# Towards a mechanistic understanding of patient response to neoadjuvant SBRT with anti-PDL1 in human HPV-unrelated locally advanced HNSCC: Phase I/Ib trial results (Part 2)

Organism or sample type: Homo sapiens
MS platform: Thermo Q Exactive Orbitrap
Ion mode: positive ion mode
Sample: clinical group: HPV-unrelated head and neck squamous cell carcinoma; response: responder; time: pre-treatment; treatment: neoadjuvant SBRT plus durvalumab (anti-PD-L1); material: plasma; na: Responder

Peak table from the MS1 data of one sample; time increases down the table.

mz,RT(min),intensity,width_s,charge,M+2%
151.937,0.03,2.2e4,5,-,-
330.915,0.03,2.1e4,3,-,-
198.978,0.04,2.4e4,2,-,-
101.012,0.06,3.7e4,3,-,-
70.013,0.06,2.3e4,4,-,-
177.956,0.06,2.0e4,3,-,-
99.014,0.07,6.5e4,5,-,-
253.070,0.07,2.6e4,3,-,-
137.079,0.07,2.3e4,4,-,-
278.897,0.08,2.9e4,11,-,-
241.216,0.08,2.6e4,13,-,-
161.003,0.10,2.5e4,4,-,-
269.902,0.10,2.2e4,5,-,-
75.935,0.11,2.2e4,5,-,-
208.029,0.11,1.9e4,3,-,-
128.971,0.12,2.0e4,6,-,-
110.522,0.13,9.2e4,9,-,-
122.547,0.13,7.7e4,4,-,-
242.042,0.13,2.8e4,5,-,-
173.081,0.13,2.8e4,15,-,-
159.084,0.13,2.6e4,31,-,-
207.985,0.13,2.6e4,6,-,-
116.082,0.13,2.5e4,3,-,-
180.950,0.13,2.7e4,7,-,-
145.960,0.13,2.6e4,14,-,-
153.948,0.13,2.4e4,9,-,-
181.122,0.13,2.3e4,4,-,-
166.999,0.13,2.2e4,3,-,-
209.153,0.13,2.2e4,4,-,-
162.002,0.13,2.1e4,5,-,-
99.014,0.14,7.4e4,4,-,-
250.147,0.14,2.4e4,10,-,-
198.978,0.14,2.3e4,4,-,-
234.133,0.14,2.2e4,5,-,-
221.994,0.14,2.5e4,3,-,-
146.961,0.14,2.1e4,5,-,-
135.117,0.14,2.0e4,2,-,-
217.954,0.14,1.9e4,3,-,-
159.006,0.15,2.4e4,7,-,-
213.024,0.15,2.2e4,4,-,-
101.011,0.16,2.9e4,7,-,-
126.128,0.16,2.4e4,4,-,-
83.536,0.16,2.2e4,5,-,-
167.963,0.16,3.4e4,4,-,-
204.967,0.16,3.2e4,17,-,-
84.960,0.16,3.1e4,19,-,-
124.978,0.16,2.8e4,5,-,-
97.065,0.16,2.2e4,7,-,-
160.097,0.16,2.0e4,4,-,-
115.039,0.17,2.6e4,8,-,-
209.028,0.17,2.1e4,4,-,-
112.076,0.18,2.6e4,4,-,-
138.480,0.18,3.0e4,8,-,-
139.039,0.19,1.8e4,4,-,-
269.902,0.20,2.6e4,5,-,-
159.006,0.20,2.5e4,3,-,-
172.169,0.20,2.0e4,7,-,-
121.966,0.20,1.9e4,6,-,-
101.011,0.21,3.8e4,10,-,-
195.138,0.21,2.4e4,8,-,-
202.973,0.22,2.8e4,7,-,-
177.956,0.22,2.5e4,4,-,-
181.993,0.22,2.2e4,4,-,-
242.042,0.22,2.0e4,3,-,-
215.010,0.22,2.0e4,4,-,-
135.080,0.22,1.9e4,2,-,-
75.935,0.22,1.8e4,3,-,-
88.023,0.22,2.8e4,10,-,-
69.070,0.22,2.0e4,5,-,-
170.949,0.23,2.2e4,3,-,-
127.112,0.23,1.9e4,4,-,-
183.033,0.24,3.4e4,18,-,-
167.963,0.24,2.1e4,3,-,-
135.925,0.26,2.6e4,7,-,-
166.004,0.26,2.6e4,13,-,-
204.989,0.27,3.3e4,8,-,-
127.087,0.27,3.2e4,19,-,-
113.107,0.27,2.7e4,11,-,-
213.185,0.27,2.5e4,8,-,-
330.916,0.27,2.4e4,3,-,-
91.050,0.27,2.1e4,4,-,-
208.029,0.27,2.6e4,8,-,-
227.200,0.27,2.5e4,15,-,-
195.138,0.27,2.5e4,17,-,-
117.980,0.27,2.3e4,6,-,-
221.994,0.27,2.2e4,5,-,-
83.536,0.27,2.0e4,4,-,-
187.931,0.28,3.0e4,20,-,-
233.138,0.28,2.8e4,8,-,-
197.001,0.28,2.7e4,15,-,-
254.050,0.28,2.4e4,3,-,-
193.999,0.28,2.3e4,6,-,-
193.965,0.29,8.4e4,22,-,-
152.071,0.29,3.6e4,19,-,-
173.081,0.29,3.2e4,11,-,-
230.982,0.29,3.1e4,18,-,-
137.096,0.29,2.7e4,19,-,-
152.036,0.29,2.7e4,18,-,-
122.096,0.29,2.7e4,15,-,-
125.060,0.29,2.6e4,6,-,-
182.948,0.29,2.6e4,6,-,-
249.943,0.29,2.5e4,3,-,-
332.916,0.29,2.5e4,4,-,-
173.030,0.29,2.3e4,3,-,-
160.097,0.29,2.2e4,9,-,-
195.962,0.29,2.2e4,3,-,-
217.954,0.29,2.1e4,3,-,-
110.522,0.29,9.0e4,7,-,-
116.524,0.29,3.0e4,6,-,-
156.997,0.29,2.9e4,11,-,-
180.950,0.29,2.3e4,7,-,-
99.014,0.30,6.5e4,9,-,-
156.102,0.30,2.6e4,3,-,-
213.023,0.30,2.4e4,11,-,-
211.044,0.30,2.0e4,4,-,-
70.492,0.30,2.9e4,14,-,-
153.948,0.32,2.4e4,8,-,-
114.066,0.32,2.4e4,12,-,-
213.185,0.32,2.0e4,3,-,-
206.988,0.32,1.9e4,2,-,-
97.065,0.32,2.5e4,3,-,-
223.096,0.32,2.2e4,6,-,-
88.023,0.33,2.5e4,2,-,-
107.019,0.33,2.1e4,2,-,-
129.091,0.33,1.9e4,2,-,-
139.112,0.34,2.9e4,24,-,-
157.974,0.34,2.6e4,15,-,-
197.000,0.35,2.6e4,5,-,-
237.020,0.36,3.1e4,10,-,-
326.937,0.36,2.8e4,17,-,-
174.112,0.36,2.7e4,6,-,-
124.097,0.36,2.5e4,18,-,-
121.966,0.36,2.4e4,9,-,-
209.154,0.36,2.4e4,5,-,-
135.117,0.36,2.0e4,6,-,-
132.035,0.37,5.0e4,19,-,-
236.956,0.37,2.6e4,13,-,-
127.112,0.37,2.5e4,9,-,-
124.978,0.37,2.4e4,13,-,-
151.075,0.37,2.2e4,3,-,-
99.014,0.37,6.6e4,4,-,-
155.003,0.37,3.3e4,13,-,-
102.508,0.37,3.0e4,6,-,-
202.974,0.37,2.8e4,4,-,-
269.902,0.37,2.7e4,6,-,-
161.003,0.37,2.4e4,12,-,-
151.937,0.37,2.4e4,12,-,-
221.994,0.37,2.3e4,5,-,-
173.030,0.37,2.2e4,4,-,-
163.971,0.37,1.9e4,3,-,-
125.964,0.38,4.3e4,25,-,-
278.897,0.38,3.0e4,6,-,-
233.138,0.38,2.0e4,3,-,-
76.076,0.38,1.9e4,3,-,-
204.967,0.39,2.6e4,5,-,-
97.969,0.39,2.3e4,8,-,-
166.999,0.39,1.7e4,2,-,-
101.011,0.39,3.7e4,11,-,-
183.138,0.39,2.3e4,7,-,-
138.480,0.40,2.6e4,10,-,-
227.200,0.40,2.7e4,12,-,-
116.082,0.41,1.9e4,3,-,-
146.961,0.42,2.5e4,7,-,-
145.960,0.42,2.4e4,12,-,-
356.009,0.42,2.2e4,5,-,-
84.960,0.42,2.1e4,5,-,-
215.010,0.42,2.1e4,6,-,-
138.055,0.42,2.7e4,23,-,-
157.122,0.42,2.6e4,14,-,-
134.081,0.42,2.3e4,8,-,-
114.967,0.42,2.2e4,5,-,-
135.080,0.42,2.1e4,3,-,-
177.956,0.43,2.3e4,7,-,-
91.050,0.43,2.3e4,2,-,-
126.091,0.43,2.2e4,6,-,-
271.226,0.43,2.0e4,3,-,-
156.102,0.43,2.0e4,3,-,-
116.524,0.44,2.8e4,8,-,-
107.019,0.44,1.9e4,4,-,-
209.153,0.46,2.3e4,6,-,-
75.935,0.46,2.3e4,11,-,-
135.117,0.46,2.2e4,4,-,-
165.091,0.46,2.1e4,3,-,-
136.925,0.47,2.7e4,23,-,-
161.003,0.47,2.4e4,5,-,-
129.139,0.47,2.4e4,4,-,-
115.039,0.47,2.3e4,4,-,-
369.351,0.48,3.4e4,10,-,-
269.902,0.48,2.8e4,6,-,-
173.081,0.48,2.7e4,7,-,-
135.926,0.48,2.7e4,10,-,-
204.967,0.48,2.7e4,6,-,-
86.084,0.48,2.6e4,7,-,-
117.980,0.48,2.5e4,10,-,-
85.028,0.48,2.4e4,15,-,-
149.988,0.48,2.4e4,4,-,-
127.112,0.48,2.4e4,5,-,-
207.985,0.48,2.3e4,4,-,-
139.039,0.48,2.2e4,4,-,-
172.170,0.48,2.0e4,3,-,-
135.102,0.49,2.9e4,15,-,-
181.993,0.49,2.7e4,7,-,-
182.948,0.49,2.4e4,2,-,-
332.916,0.49,2.2e4,6,-,-
131.534,0.49,4.3e5,6,-,-
70.492,0.49,3.1e4,11,-,-
95.044,0.49,2.8e4,22,-,-
134.081,0.49,2.7e4,4,-,-
125.060,0.49,2.7e4,9,-,-
91.050,0.49,2.2e4,4,-,-
113.107,0.49,2.2e4,6,-,-
99.014,0.50,6.6e4,4,-,-
97.065,0.50,2.3e4,8,-,-
96.515,0.50,2.8e4,10,-,-
159.006,0.51,2.6e4,8,-,-
200.991,0.51,2.1e4,3,-,-
173.117,0.52,2.5e4,3,-,-
181.122,0.52,2.6e4,21,-,-
156.997,0.52,2.4e4,3,-,-
165.091,0.52,2.1e4,3,-,-
116.524,0.53,2.4e4,2,-,-
168.123,0.53,2.1e4,2,-,-
123.080,0.54,2.7e4,19,-,-
233.138,0.54,2.6e4,6,-,-
75.935,0.54,2.0e4,3,-,-
99.014,0.55,8.3e4,2,-,-
101.012,0.55,2.8e4,3,-,-
153.948,0.56,3.7e5,2,-,-
167.963,0.56,3.1e5,2,-,-
180.950,0.56,2.7e5,2,-,-
182.947,0.56,2.4e5,2,-,-
169.960,0.56,1.7e5,1,-,-
171.959,0.56,1.3e5,2,-,-
271.916,0.56,3.5e5,3,-,-
89.507,0.56,3.1e5,3,-,-
279.910,0.56,2.7e5,1,-,-
74.031,0.56,1.8e5,3,-,-
304.959,0.56,1.3e5,2,-,-
109.022,0.56,7.1e4,7,-,-
84.011,0.57,3.4e5,2,-,-
117.990,0.57,2.1e5,2,-,-
136.062,0.57,1.7e5,2,-,-
312.942,0.57,1.6e5,2,-,-
108.067,0.57,1.2e5,2,-,-
113.046,0.57,7.3e4,1,-,-
279.924,0.58,2.0e5,3,-,-
404.872,0.58,1.0e5,2,-,-
84.037,0.58,4.3e5,3,-,-
165.067,0.58,4.1e5,3,-,-
247.948,0.58,3.3e5,3,-,-
142.052,0.58,3.3e5,3,-,-
442.877,0.58,3.2e5,2,-,-
218.983,0.58,3.1e5,3,-,-
109.042,0.58,3.0e5,3,-,-
159.017,0.58,2.8e5,3,-,-
272.961,0.58,2.7e5,3,-,-
483.904,0.58,2.6e5,2,-,-
243.959,0.58,2.5e5,2,-,-
260.924,0.58,2.2e5,3,-,-
394.973,0.58,2.2e5,2,-,-
325.951,0.58,2.2e5,2,-,-
186.019,0.58,2.1e5,3,-,-
231.970,0.58,2.1e5,2,-,-
216.018,0.58,2.0e5,3,-,-
439.932,0.58,1.9e5,1,-,-
101.053,0.58,1.7e5,3,-,-
256.983,0.58,1.7e5,2,-,-
142.035,0.58,1.7e5,2,-,-
106.023,0.58,1.6e5,2,-,-
263.946,0.58,1.6e5,2,-,-
89.545,0.58,1.5e5,2,-,-
309.974,0.58,1.5e5,2,-,-
86.992,0.58,1.5e5,2,-,-
144.992,0.58,1.5e5,2,-,-
197.040,0.58,1.5e5,2,-,-
292.925,0.58,1.5e5,3,-,-
330.930,0.58,1.4e5,2,-,-
286.025,0.58,1.4e5,2,-,-
198.010,0.58,1.4e5,3,-,-
145.993,0.58,1.4e5,2,-,-
247.912,0.58,1.3e5,3,-,-
160.524,0.58,1.3e5,2,-,-
142.071,0.58,1.3e5,2,-,-
195.061,0.58,1.2e5,2,-,-
305.912,0.58,1.1e5,2,-,-
398.906,0.58,1.0e5,1,-,-
165.051,0.59,4.4e5,3,-,-
328.897,0.59,4.0e5,3,-,-
170.066,0.59,4.0e5,2,-,-
315.941,0.59,3.8e5,3,-,-
346.908,0.59,3.4e5,3,-,-
229.937,0.59,3.4e5,2,-,-
410.950,0.59,3.3e5,3,-,-
254.986,0.59,3.0e5,2,-,-
105.003,0.59,2.8e5,3,-,-
156.014,0.59,2.7e5,3,-,-
184.030,0.59,2.7e5,2,-,-
104.523,0.59,2.7e5,3,-,-
299.962,0.59,2.7e5,2,-,-
362.886,0.59,2.4e5,3,-,-
273.916,0.59,2.3e5,3,-,-
375.873,0.59,2.1e5,2,-,-
105.021,0.59,2.1e5,2,-,-
139.527,0.59,1.9e5,2,-,-
371.957,0.59,1.8e5,2,-,-
302.003,0.59,1.8e5,2,-,-
158.981,0.59,1.8e5,3,-,-
91.505,0.59,1.8e5,2,-,-
182.962,0.59,1.6e5,2,-,-
572.835,0.59,1.6e5,2,-,-
235.952,0.59,1.6e5,2,-,-
361.892,0.59,1.6e5,2,-,-
115.028,0.59,1.5e5,2,-,-
136.008,0.59,1.5e5,2,-,-
244.946,0.59,1.5e5,2,-,-
489.853,0.59,1.5e5,2,-,-
174.991,0.59,1.5e5,3,-,-
170.041,0.59,1.4e5,2,-,-
115.557,0.59,1.3e5,3,-,-
284.985,0.59,1.3e5,3,-,-
93.024,0.59,1.3e5,3,-,-
158.049,0.59,1.2e5,3,-,-
302.935,0.59,1.2e5,2,-,-
177.007,0.59,1.2e5,2,-,-
312.919,0.59,1.0e5,2,-,-
168.025,0.59,1.0e5,2,-,-
222.899,0.59,9.5e4,2,-,-
297.955,0.59,8.8e4,2,-,-
416.899,0.59,8.3e4,2,-,-
106.963,0.59,8.0e4,3,-,-
84.011,0.59,4.5e5,2,-,-
82.019,0.59,4.4e5,3,-,-
168.010,0.59,4.3e5,3,-,-
274.914,0.59,4.3e5,3,-,-
147.990,0.59,4.2e5,3,-,-
213.018,0.59,3.4e5,3,-,-
181.028,0.59,3.2e5,3,-,-
474.833,0.59,3.1e5,2,-,-
186.044,0.59,3.0e5,3,-,-
359.895,0.59,2.6e5,2,-,-
184.003,0.59,2.6e5,3,-,-
146.499,0.59,2.5e5,2,-,-
299.971,0.59,2.5e5,3,-,-
263.925,0.59,2.5e5,3,-,-
288.938,0.59,2.3e5,3,-,-
138.511,0.59,2.3e5,2,-,-
91.528,0.59,2.1e5,3,-,-
249.945,0.59,1.9e5,2,-,-
588.813,0.59,1.9e5,2,-,-
111.537,0.59,1.8e5,3,-,-
68.982,0.59,1.8e5,3,-,-
134.992,0.59,1.7e5,2,-,-
133.968,0.59,1.6e5,3,-,-
175.003,0.59,1.4e5,3,-,-
65.011,0.59,1.4e5,2,-,-
92.024,0.59,1.4e5,4,-,-
203.059,0.59,1.3e5,2,-,-
88.953,0.59,1.3e5,3,-,-
155.013,0.59,1.3e5,2,-,-
314.943,0.59,1.1e5,2,-,-
95.542,0.59,1.1e5,2,-,-
212.032,0.59,1.0e5,2,-,-
218.910,0.59,9.9e4,3,-,-
261.970,0.59,7.9e4,2,-,-
499.882,0.60,4.4e5,2,-,-
140.002,0.60,4.3e5,3,-,-
97.534,0.60,3.9e5,3,-,-
143.011,0.60,3.3e5,3,-,-
426.928,0.60,2.9e5,3,-,-
81.014,0.60,2.8e5,3,-,-
377.913,0.60,2.7e5,1,-,-
104.532,0.60,2.7e5,3,-,-
106.029,0.60,2.6e5,2,-,-
126.983,0.60,2.3e5,2,-,-
157.028,0.60,2.3e5,3,-,-
101.528,0.60,2.3e5,4,-,-
300.963,0.60,2.2e5,3,-,-
111.549,0.60,2.1e5,3,-,-
72.028,0.60,2.1e5,2,-,-
93.015,0.60,2.0e5,3,-,-
515.859,0.60,1.9e5,2,-,-
159.024,0.60,1.8e5,2,-,-
158.012,0.60,1.8e5,3,-,-
80.988,0.60,1.8e5,3,-,-
251.929,0.60,1.7e5,3,-,-
155.505,0.60,1.7e5,3,-,-
120.032,0.60,1.5e5,3,-,-
127.003,0.60,1.5e5,2,-,-
103.532,0.60,1.2e5,3,-,-
200.937,0.60,1.1e5,2,-,-
74.975,0.60,1.1e5,2,-,-
145.017,0.60,1.0e5,2,-,-
312.934,0.60,1.0e5,2,-,-
190.965,0.60,9.5e4,2,-,-
259.937,0.60,4.1e5,3,-,-
180.044,0.60,3.7e5,4,-,-
396.885,0.60,3.4e5,1,-,-
115.087,0.60,3.0e5,3,-,-
72.009,0.60,3.0e5,3,-,-
113.035,0.60,2.6e5,4,-,-
